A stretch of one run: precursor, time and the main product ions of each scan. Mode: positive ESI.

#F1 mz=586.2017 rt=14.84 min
peak_list <- data.frame(mz_array = c(237.0189, 238.0441, 239.0271, 240.0018, 241.0228, 313.1055, 373.1371, 374.1032, 375.1291, 535.2989, 536.4419, 537.1734, 537.8251, 567.5051, 568.5133),
  intensity_array = c(6, 5, 14, 4, 4, 2, 3, 1, 3, 3, 13, 100, 2, 5, 8))

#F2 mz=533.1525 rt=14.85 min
peak_list <- data.frame(mz_array = c(237.0031, 311.0350, 409.2337, 429.1469, 463.4175, 465.2898, 477.3505, 487.5595, 497.4216, 514.4388, 515.4271),
  intensity_array = c(100, 27, 1, 2, 1, 5, 1, 4, 2, 10, 19))

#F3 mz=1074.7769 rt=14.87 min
peak_list <- data.frame(mz_array = c(622.5889, 654.6073, 655.5248, 696.5289, 718.7034, 732.7053, 750.6422, 754.6558, 768.6488, 770.7717, 786.6643, 842.6880, 910.8280, 928.7183, 930.7125, 942.7678, 970.7582, 984.8155, 1006.7587, 1038.7703, 1042.8009, 1056.7618),
  intensity_array = c(11, 100, 2, 1, 3, 3, 12, 2, 5, 2, 10, 2, 1, 3, 1, 23, 2, 3, 2, 11, 6, 11))

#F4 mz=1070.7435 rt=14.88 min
peak_list <- data.frame(mz_array = c(120.0809, 155.1168, 173.1285, 183.1130, 201.1233, 282.1792, 296.1962, 310.2105, 314.2052, 320.1987, 330.1794, 348.1936, 365.2160, 382.3677, 383.2284, 396.3852, 401.2565, 424.3789, 447.2631, 461.2748, 479.3846, 493.3956, 497.3974, 502.3057, 512.2850, 530.2926, 564.4731, 578.4871, 592.4681, 611.3569, 625.3654, 629.3650, 643.3809, 827.0870, 1011.6504, 1070.7346),
  intensity_array = c(12, 10, 24, 24, 39, 10, 25, 11, 16, 11, 20, 14, 11, 14, 14, 13, 15, 15, 11, 15, 34, 36, 11, 12, 21, 22, 31, 32, 17, 21, 30, 35, 41, 12, 81, 100))

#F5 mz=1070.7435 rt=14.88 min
peak_list <- data.frame(mz_array = c(530.3867, 578.3123, 592.4183, 610.8769, 611.4986, 625.4936, 629.3875, 630.2686, 633.4333, 643.3581, 644.2872, 647.3615, 648.1396, 661.4059, 665.4962, 677.7323, 679.4620, 705.5648, 723.6042, 792.4424, 806.6826, 824.5129, 870.4972, 887.7128, 905.6693, 923.8366, 1010.1448, 1011.7844, 1026.4376, 1027.0437, 1034.8071, 1038.2542, 1038.9777, 1042.9044, 1052.7288, 1053.7750),
  intensity_array = c(1, 7, 9, 1, 2, 5, 39, 1, 1, 43, 3, 98, 3, 100, 3, 1, 2, 1, 1, 2, 2, 2, 1, 4, 10, 1, 1, 10, 2, 1, 5, 1, 1, 2, 80, 4))

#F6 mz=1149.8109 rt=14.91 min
peak_list <- data.frame(mz_array = c(515.4374, 609.4263, 610.5403, 613.6104, 627.5803, 628.4874, 661.5997, 685.9310, 709.7262, 721.3212, 731.4295, 741.5652, 762.9385, 822.6000, 825.7529, 837.4580, 893.7730, 1000.9122, 1002.7225, 1017.9258, 1019.0479, 1070.7527, 1072.8715, 1080.7781, 1081.9236, 1087.9237, 1105.8099, 1107.0277, 1113.4203, 1114.0901, 1115.4679, 1118.0359, 1119.1427, 1131.9081, 1132.9452, 1134.6526),
  intensity_array = c(4, 4, 8, 3, 8, 11, 4, 4, 3, 4, 4, 3, 3, 3, 3, 4, 5, 5, 3, 4, 8, 5, 4, 7, 5, 5, 12, 5, 7, 9, 5, 6, 3, 100, 6, 4))

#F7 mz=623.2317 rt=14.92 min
peak_list <- data.frame(mz_array = c(337.2905, 345.1382, 357.1044, 363.1912, 364.2776, 367.2289, 381.2588, 398.2776, 399.3499, 411.3673, 413.4012, 431.3599, 441.5216, 443.4637, 483.4172, 487.4268, 498.3857, 499.2797, 537.4284, 553.4127, 554.4310, 555.4588, 563.5132, 565.3525, 567.4047, 577.5358, 579.4784, 580.6562, 581.5625, 586.4981, 587.5333, 591.5797, 595.6549, 604.5462, 605.5092, 606.4188),
  intensity_array = c(2, 12, 3, 6, 5, 2, 9, 2, 8, 3, 2, 2, 2, 2, 2, 2, 2, 2, 2, 2, 2, 8, 3, 15, 10, 4, 2, 2, 2, 2, 8, 4, 4, 40, 100, 3))

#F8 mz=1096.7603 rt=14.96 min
peak_list <- data.frame(mz_array = c(129.9135, 166.2152, 246.2621, 250.8278, 283.9695, 379.2961, 407.9228, 505.3984, 529.8142, 549.3103, 590.4883, 636.9896, 643.3818, 724.4872, 750.6195, 821.1951, 908.0333, 983.0485, 1096.7474),
  intensity_array = c(5, 5, 5, 5, 4, 5, 4, 11, 4, 5, 11, 5, 10, 5, 6, 5, 5, 6, 100))

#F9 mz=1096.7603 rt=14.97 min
peak_list <- data.frame(mz_array = c(592.3471, 625.3660, 629.4581, 643.4106, 644.3073, 647.4075, 661.3932, 662.3128, 679.3987, 750.6592, 913.7742, 931.6897, 1038.8419, 1060.8127, 1078.7458),
  intensity_array = c(4, 4, 3, 42, 1, 4, 100, 2, 2, 1, 1, 5, 2, 1, 25))

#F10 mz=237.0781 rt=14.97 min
peak_list <- data.frame(mz_array = c(104.1067, 105.1107, 109.1323, 121.1636, 123.0872, 127.1203, 135.1150, 149.1202, 154.9255, 159.1204, 173.0804, 177.1286, 180.0811, 189.1851, 191.0503, 193.1302, 195.0827, 206.8279, 209.1664, 219.1080),
  intensity_array = c(4, 17, 12, 3, 8, 26, 16, 21, 6, 7, 13, 17, 9, 4, 10, 9, 50, 9, 29, 100))

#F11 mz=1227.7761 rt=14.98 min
peak_list <- data.frame(mz_array = c(491.3104, 536.3642, 551.4570, 557.3662, 645.4226, 692.5058, 698.5422, 713.4548, 714.4086, 824.4564, 826.5153, 839.6025, 850.6349, 861.4911, 865.0168, 880.6003, 949.6703, 951.3307, 952.5778, 989.7583, 1071.7864, 1083.0592, 1099.0857, 1099.7472, 1100.4181, 1155.9623, 1156.6533, 1167.7653, 1173.9713, 1182.1222, 1183.9039, 1191.9037, 1195.8770, 1197.8043, 1209.8434, 1212.3286),
  intensity_array = c(1, 12, 2, 1, 1, 11, 4, 12, 2, 1, 56, 25, 4, 6, 1, 2, 1, 2, 81, 2, 7, 1, 29, 100, 4, 1, 2, 2, 1, 1, 2, 3, 6, 2, 29, 1))

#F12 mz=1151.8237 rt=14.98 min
peak_list <- data.frame(mz_array = c(94.0856, 163.9430, 186.7822, 201.2513, 248.0593, 256.7570, 324.2617, 334.7354, 370.4115, 524.8185, 570.6099, 632.0179, 720.4507, 721.4595, 789.5184, 827.0330, 868.1374, 913.5994, 1010.6215, 1026.1667, 1098.9518, 1133.8081, 1139.4397),
  intensity_array = c(39, 38, 41, 40, 38, 52, 44, 34, 40, 36, 41, 40, 77, 87, 100, 68, 44, 80, 46, 44, 44, 39, 42))

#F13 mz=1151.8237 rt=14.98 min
peak_list <- data.frame(mz_array = c(530.0342, 603.3253, 628.5865, 639.1167, 667.6880, 683.6527, 693.6772, 720.5119, 721.5504, 729.6465, 745.4017, 789.3531, 792.8148, 844.8837, 845.7780, 874.3942, 875.7455, 913.7063, 977.8611, 995.6312, 1009.1049, 1065.4600, 1075.8392, 1082.9280, 1083.8972, 1093.8793, 1097.9552, 1105.8698, 1107.7692, 1108.8143, 1115.7786, 1117.7916, 1119.9702, 1123.9855, 1133.8540, 1134.7498),
  intensity_array = c(3, 3, 3, 3, 3, 3, 3, 4, 5, 4, 5, 6, 3, 4, 3, 5, 3, 10, 8, 4, 3, 3, 5, 5, 3, 8, 4, 4, 5, 4, 15, 3, 14, 5, 100, 16))

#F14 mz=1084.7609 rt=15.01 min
peak_list <- data.frame(mz_array = c(526.2645, 544.4000, 592.4261, 606.4003, 615.5309, 625.4647, 629.4724, 639.3965, 643.4219, 647.4667, 657.4160, 658.2838, 661.3739, 671.4077, 675.3978, 676.5233, 679.4137, 689.5112, 693.6100, 705.6349, 774.2996, 870.7545, 872.7039, 901.7107, 919.7895, 971.8198, 1000.5445, 1016.4852, 1038.8127, 1040.9993, 1048.7284, 1052.7942, 1056.6871, 1066.8185, 1067.7826, 1084.7677),
  intensity_array = c(2, 2, 4, 2, 1, 2, 2, 1, 25, 5, 21, 1, 100, 6, 51, 1, 2, 15, 1, 1, 1, 3, 2, 2, 8, 2, 1, 2, 2, 1, 7, 2, 2, 62, 2, 72))

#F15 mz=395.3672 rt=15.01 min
peak_list <- data.frame(mz_array = c(123.0607, 133.0617, 145.0440, 147.0848, 159.0648, 161.0844, 173.0548, 175.1827, 187.0973, 199.0998, 201.1049, 213.1875, 215.1903, 227.1133, 233.1891, 241.1308, 247.1788, 255.1669, 261.2310, 269.1686, 275.2154, 283.1712, 285.2782, 287.2535, 297.2023, 299.2361, 301.2121, 311.1776, 313.2360, 315.2494, 325.2672, 339.2633, 359.3157, 367.3897, 377.3087, 395.3614),
  intensity_array = c(11, 28, 34, 32, 42, 18, 29, 14, 25, 14, 17, 22, 13, 22, 12, 49, 36, 62, 19, 31, 11, 37, 13, 16, 70, 15, 15, 53, 21, 10, 11, 23, 18, 13, 100, 58))

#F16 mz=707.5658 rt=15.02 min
peak_list <- data.frame(mz_array = c(199.1187, 227.1463, 245.1445, 358.2455, 427.4296, 435.4657, 463.3854, 481.4875, 566.5886, 576.4955, 594.4699, 595.3803, 605.3841, 608.5822, 639.4411, 649.5301, 651.4657, 661.4474, 671.6143, 679.6100, 688.7597, 689.6044, 690.6240),
  intensity_array = c(2, 4, 17, 14, 1, 2, 12, 2, 2, 21, 100, 1, 1, 1, 3, 1, 1, 1, 3, 3, 10, 28, 2))

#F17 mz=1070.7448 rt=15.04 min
peak_list <- data.frame(mz_array = c(512.4487, 578.4327, 606.6030, 611.4175, 629.4330, 643.5562, 647.4261, 648.5128, 661.4322, 665.5140, 723.5590, 806.7083, 887.8393, 905.7969, 923.7267, 969.7535, 1011.6375, 1034.9559, 1038.8652, 1042.8395, 1052.8102, 1053.9763),
  intensity_array = c(1, 6, 1, 2, 41, 2, 100, 2, 6, 3, 1, 1, 2, 4, 1, 1, 1, 2, 2, 1, 36, 2))

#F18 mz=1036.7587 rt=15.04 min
peak_list <- data.frame(mz_array = c(496.1355, 558.4680, 591.5472, 609.4617, 627.4714, 628.5004, 645.5290, 705.7406, 806.5762, 887.8076, 905.7678, 923.8423, 978.7769, 992.8682, 1000.8168, 1004.9055, 1018.8202, 1019.7717),
  intensity_array = c(2, 5, 3, 38, 100, 2, 3, 1, 1, 2, 7, 2, 1, 1, 1, 1, 29, 1))

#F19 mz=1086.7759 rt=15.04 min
peak_list <- data.frame(mz_array = c(351.3010, 397.1690, 497.3645, 593.6121, 625.7278, 630.9180, 644.5919, 645.4599, 658.5201, 659.4083, 661.3550, 662.4521, 663.3946, 672.4707, 675.2635, 676.4902, 677.6237, 689.5317, 690.5283, 747.0635, 804.7092, 807.4773, 808.4323, 882.6836, 921.8010, 955.0208, 1015.9932, 1018.1580, 1018.8080, 1032.7720, 1040.8065, 1043.0570, 1050.7869, 1054.8524, 1068.7793, 1069.6545),
  intensity_array = c(3, 3, 3, 3, 3, 3, 4, 6, 4, 4, 13, 23, 32, 5, 7, 13, 9, 4, 3, 3, 3, 4, 3, 2, 3, 3, 3, 5, 4, 3, 3, 6, 13, 8, 100, 3))

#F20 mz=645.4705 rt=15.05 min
peak_list <- data.frame(mz_array = c(144.9462, 176.9819, 233.0802, 251.0231, 364.4125, 381.3317, 451.4368, 469.5010, 546.5452, 571.4333, 577.4379, 585.4611, 587.6319, 589.3243, 599.5087, 603.5781, 609.4243, 613.3837, 617.5524, 626.7462, 627.5299, 628.5466),
  intensity_array = c(14, 100, 1, 11, 3, 5, 3, 2, 1, 5, 2, 2, 1, 3, 1, 3, 4, 2, 1, 7, 43, 3))

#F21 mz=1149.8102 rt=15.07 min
peak_list <- data.frame(mz_array = c(448.4290, 540.3618, 610.1810, 612.4932, 624.4969, 628.5607, 643.4601, 662.6402, 667.4996, 720.7305, 737.7615, 751.5628, 770.4593, 772.8231, 846.7095, 851.5656, 870.8491, 872.5860, 884.8422, 890.0497, 893.9703, 911.0032, 1011.8918, 1053.5348, 1055.8544, 1064.8206, 1083.0336, 1091.9984, 1097.2374, 1104.1136, 1107.8712, 1114.6555, 1117.8162, 1131.3156, 1131.9540, 1132.9261),
  intensity_array = c(4, 4, 7, 6, 4, 13, 4, 8, 5, 8, 6, 8, 4, 5, 4, 4, 6, 6, 4, 5, 4, 4, 10, 9, 12, 5, 7, 10, 7, 12, 4, 12, 9, 12, 100, 6))

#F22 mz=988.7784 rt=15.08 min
peak_list <- data.frame(mz_array = c(111.0437, 115.0749, 143.0700, 988.7751),
  intensity_array = c(1, 1, 2, 100))

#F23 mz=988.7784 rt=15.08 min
peak_list <- data.frame(mz_array = c(970.8657),
  intensity_array = c(100))

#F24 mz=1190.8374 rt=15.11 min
peak_list <- data.frame(mz_array = c(269.2577, 282.0653, 392.3257, 497.6706, 548.5167, 625.4785, 637.3657, 648.5101, 650.3166, 654.5451, 662.6975, 680.6349, 730.8200, 740.6442, 789.6182, 790.6635, 802.4967, 822.7609, 872.6927, 874.9554, 878.5162, 886.8606, 890.7102, 912.5528, 928.5724, 1100.8058, 1106.7848, 1114.6344, 1122.5175, 1131.3087, 1146.6581, 1154.8544, 1158.9978, 1160.0524, 1172.8004, 1173.7570),
  intensity_array = c(4, 4, 4, 4, 4, 4, 4, 12, 6, 4, 28, 29, 4, 15, 4, 6, 4, 11, 6, 4, 6, 4, 5, 5, 5, 5, 4, 5, 7, 6, 10, 26, 5, 4, 100, 6))

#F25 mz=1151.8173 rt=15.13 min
peak_list <- data.frame(mz_array = c(286.2369, 407.4271, 425.3816, 431.0191, 541.7082, 547.6935, 595.7900, 629.3834, 644.4705, 657.5844, 743.7254, 755.7468, 783.3375, 837.9477, 873.3375, 916.0043, 923.9498, 926.2001, 935.0289, 956.0864, 977.8967, 991.7535, 1013.8021, 1015.7031, 1023.6606, 1075.8151, 1083.8755, 1084.8444, 1115.9854, 1119.8213, 1122.0099, 1129.9675, 1133.5028, 1134.1282, 1134.8135, 1151.8340),
  intensity_array = c(1, 1, 1, 1, 1, 1, 1, 2, 2, 3, 1, 2, 1, 1, 2, 1, 2, 3, 2, 1, 2, 2, 3, 1, 2, 1, 2, 3, 2, 3, 1, 3, 9, 24, 3, 100))

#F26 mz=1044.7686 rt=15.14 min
peak_list <- data.frame(mz_array = c(91.0536, 93.0693, 95.0849, 97.0279, 99.0799, 105.0694, 107.0850, 109.1008, 111.0437, 113.0592, 117.0693, 121.0644, 121.1007, 123.0800, 135.0800, 135.1163, 143.0699, 149.0955, 153.0907, 163.0748, 195.1011, 432.3829, 488.4459, 554.4920, 604.5443, 622.5542, 624.5692, 636.5687, 654.5798, 678.5808, 710.6046, 718.5731, 750.6020, 786.6219, 912.7269, 1044.7701),
  intensity_array = c(2, 4, 3, 2, 13, 2, 5, 2, 3, 2, 2, 2, 2, 4, 4, 3, 4, 2, 3, 3, 3, 2, 2, 6, 2, 73, 4, 2, 100, 4, 2, 2, 3, 2, 3, 6))

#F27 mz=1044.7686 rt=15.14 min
peak_list <- data.frame(mz_array = c(622.6756, 624.6549, 654.6694, 655.2905, 696.7337, 718.6890, 732.6418, 750.7634, 752.6753, 754.6833, 768.7036, 770.8277, 786.7460, 842.8221, 912.8359, 928.7462, 930.8584, 940.8530, 946.8304, 954.9072, 976.8190, 1008.8282, 1012.8010, 1026.8092),
  intensity_array = c(10, 3, 100, 4, 1, 2, 3, 10, 1, 1, 4, 2, 7, 1, 19, 3, 1, 2, 3, 2, 1, 9, 6, 12))

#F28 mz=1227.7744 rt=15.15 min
peak_list <- data.frame(mz_array = c(512.1779, 536.3777, 551.3956, 692.5337, 698.4301, 713.3758, 716.2397, 761.4999, 814.3444, 826.4425, 839.6130, 850.7147, 861.4691, 865.4556, 880.7415, 883.5335, 947.8171, 949.5582, 952.5319, 953.3392, 989.6359, 1007.9382, 1071.5573, 1099.5927, 1100.4767, 1114.1089, 1134.0614, 1165.8876, 1183.9070, 1191.8147, 1195.8734, 1200.0653, 1208.5115, 1209.8564, 1210.9330, 1218.4614),
  intensity_array = c(1, 9, 1, 4, 2, 15, 1, 1, 1, 48, 19, 3, 6, 2, 1, 2, 1, 2, 62, 3, 1, 2, 4, 100, 2, 2, 1, 2, 1, 3, 5, 2, 2, 29, 3, 2))

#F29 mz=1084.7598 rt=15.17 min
peak_list <- data.frame(mz_array = c(592.4962, 625.2725, 643.4797, 657.4777, 661.4094, 662.5006, 675.4191, 848.8743, 901.4628, 919.7978, 937.8843, 1048.7522, 1065.7974, 1066.8022),
  intensity_array = c(3, 2, 25, 2, 100, 1, 2, 1, 2, 1, 1, 2, 1, 9))

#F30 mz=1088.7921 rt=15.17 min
peak_list <- data.frame(mz_array = c(622.5935, 636.6989, 654.6061, 655.3748, 666.5788, 732.6477, 764.6434, 766.5822, 768.7438, 782.6524, 784.7684, 798.6391, 800.6436, 856.7217, 910.7692, 942.7568, 944.8380, 952.8154, 960.7786, 966.8780, 984.8035, 1020.8314, 1052.8146, 1056.8745, 1070.7942, 1088.7797),
  intensity_array = c(10, 1, 100, 3, 1, 3, 16, 2, 3, 6, 4, 2, 15, 2, 2, 27, 2, 1, 2, 1, 10, 2, 12, 8, 10, 11))

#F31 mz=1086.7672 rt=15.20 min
peak_list <- data.frame(mz_array = c(480.2645, 536.4810, 550.4892, 593.5364, 625.6349, 643.4542, 644.5126, 645.4547, 661.4488, 662.4456, 663.4196, 677.3379, 716.3398, 743.7587, 791.3444, 792.4512, 798.8984, 802.9199, 830.6395, 867.9176, 887.2348, 902.8960, 921.1155, 924.7127, 940.4775, 994.8511, 1004.5185, 1018.9558, 1042.9828, 1050.8632, 1054.8077, 1055.6829, 1058.8682, 1068.2399, 1068.8652, 1069.8037),
  intensity_array = c(6, 5, 4, 4, 3, 19, 16, 16, 50, 100, 99, 3, 2, 3, 3, 3, 3, 4, 3, 2, 4, 3, 3, 3, 3, 3, 2, 5, 7, 18, 5, 4, 6, 6, 68, 4))

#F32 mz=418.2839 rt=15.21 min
peak_list <- data.frame(mz_array = c(151.1323, 152.9919, 154.0551, 163.2043, 193.1429, 194.1759, 235.1559, 249.2564, 263.2026, 271.2586, 277.2161, 285.2050, 291.1654, 294.2507, 297.2488, 299.3149, 305.3465, 309.2444, 319.3542, 333.3438, 349.3387, 362.2979, 375.3779, 376.3767, 377.4352, 381.3047, 382.3544, 386.2412, 388.8492, 390.3483, 391.2764, 399.4081, 400.3792, 401.3320, 402.2894, 408.1750),
  intensity_array = c(4, 20, 8, 7, 15, 4, 4, 5, 4, 7, 4, 12, 4, 9, 4, 9, 5, 6, 5, 8, 8, 12, 8, 13, 8, 6, 11, 4, 4, 39, 6, 52, 100, 63, 30, 5))

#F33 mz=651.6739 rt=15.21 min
peak_list <- data.frame(mz_array = c(326.3328, 327.0086, 431.3470, 481.5328, 509.2787, 510.5249, 511.3820, 527.4182, 549.4854, 577.6860, 583.4172, 591.6105, 592.5446, 593.5782, 595.4069, 597.5770, 605.5801, 609.5974, 615.5737, 623.5721, 633.5432, 634.4885, 651.6691),
  intensity_array = c(100, 3, 1, 2, 2, 17, 3, 2, 1, 2, 6, 4, 1, 2, 4, 1, 2, 10, 5, 1, 52, 6, 26))

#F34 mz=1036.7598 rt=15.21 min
peak_list <- data.frame(mz_array = c(365.3951, 478.5665, 496.4767, 558.5236, 591.5309, 595.4229, 606.3989, 609.4315, 612.9442, 613.5759, 627.4666, 628.4996, 645.4153, 758.3357, 836.8813, 887.9714, 898.9167, 901.6167, 905.7291, 919.9747, 923.6907, 934.8027, 949.4756, 978.8133, 990.9065, 992.7900, 1000.8646, 1001.7642, 1004.9406, 1005.7479, 1008.8212, 1018.8778, 1019.8519),
  intensity_array = c(1, 2, 2, 4, 4, 4, 1, 32, 2, 17, 100, 2, 3, 1, 1, 2, 1, 1, 8, 2, 3, 2, 1, 2, 2, 2, 2, 1, 5, 1, 2, 62, 3))

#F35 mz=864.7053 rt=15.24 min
peak_list <- data.frame(mz_array = c(410.3210, 484.4112, 526.5787, 552.3740, 568.5748, 575.6051, 586.2473, 587.6883, 590.4240, 638.7151, 678.9887, 686.4382, 703.7700, 722.6889, 746.6638, 747.8408, 760.8381, 782.9623, 787.9042, 796.7795, 800.7208, 804.8978, 806.8315, 810.8102, 816.5143, 819.1204, 820.5688, 828.6318, 829.4106, 832.5538, 836.3316, 846.0651, 846.7136, 847.5457, 848.4732, 864.7148),
  intensity_array = c(2, 2, 2, 3, 2, 2, 3, 2, 2, 3, 2, 2, 2, 2, 3, 3, 2, 2, 3, 2, 2, 6, 5, 3, 2, 3, 3, 11, 2, 8, 3, 13, 100, 17, 2, 51))

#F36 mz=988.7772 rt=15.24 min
peak_list <- data.frame(mz_array = c(143.0700, 988.7756),
  intensity_array = c(2, 100))

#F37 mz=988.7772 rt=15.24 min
peak_list <- data.frame(mz_array = c(970.8679),
  intensity_array = c(100))

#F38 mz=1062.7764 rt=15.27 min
peak_list <- data.frame(mz_array = c(132.1018, 173.1278, 183.1129, 197.1269, 201.1229, 215.1384, 227.1761, 231.1696, 296.1959, 310.2122, 314.2057, 365.2155, 379.2308, 390.3710, 397.2441, 408.3819, 409.2794, 427.2885, 436.3762, 468.3182, 478.3004, 492.3125, 496.3117, 505.3985, 510.3284, 523.4091, 563.3904, 572.4773, 581.4046, 590.4864, 591.3851, 609.3951, 618.4850, 627.4016, 636.4918, 814.5928),
  intensity_array = c(17, 25, 11, 11, 38, 11, 11, 13, 50, 13, 45, 10, 11, 16, 34, 38, 21, 16, 34, 20, 26, 13, 38, 84, 11, 18, 12, 15, 11, 68, 53, 100, 34, 25, 12, 11))

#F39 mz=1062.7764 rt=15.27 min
peak_list <- data.frame(mz_array = c(478.3689, 496.4325, 558.4042, 591.4160, 609.4290, 610.0844, 627.4101, 628.3427, 645.5575, 749.5352, 850.7372, 862.7560, 913.8032, 931.7173, 949.7289, 1026.7769, 1030.5874, 1034.7413, 1044.8145, 1045.9597),
  intensity_array = c(1, 1, 2, 5, 42, 1, 100, 2, 4, 2, 1, 1, 4, 5, 2, 1, 1, 1, 37, 2))

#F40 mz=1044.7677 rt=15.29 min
peak_list <- data.frame(mz_array = c(91.0536, 93.0692, 95.0486, 95.0849, 97.0281, 99.0799, 107.0850, 109.0642, 111.0436, 113.0593, 119.0849, 121.0643, 121.1006, 123.0800, 135.0800, 135.1164, 143.0697, 149.0958, 153.0905, 163.0748, 195.1009, 488.4462, 554.4924, 604.5457, 622.5539, 624.5699, 636.5695, 654.5794, 678.5778, 718.5752, 750.6039, 786.6221, 912.7254, 940.7206, 954.7366, 1044.7701),
  intensity_array = c(1, 3, 1, 2, 1, 11, 4, 1, 2, 2, 1, 2, 2, 4, 4, 3, 4, 1, 3, 3, 3, 2, 4, 2, 60, 2, 2, 100, 3, 2, 2, 2, 3, 2, 2, 7))

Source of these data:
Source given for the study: soil microbial community
Mass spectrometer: LTQ Orbitrap Velos Pro
This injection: time: 0 min after wet-up; method: LC-MS/MS positive mode, reversed-phase lipidomics; treatment: dry soil, no rewetting; material: arid grassland soil
Dataset: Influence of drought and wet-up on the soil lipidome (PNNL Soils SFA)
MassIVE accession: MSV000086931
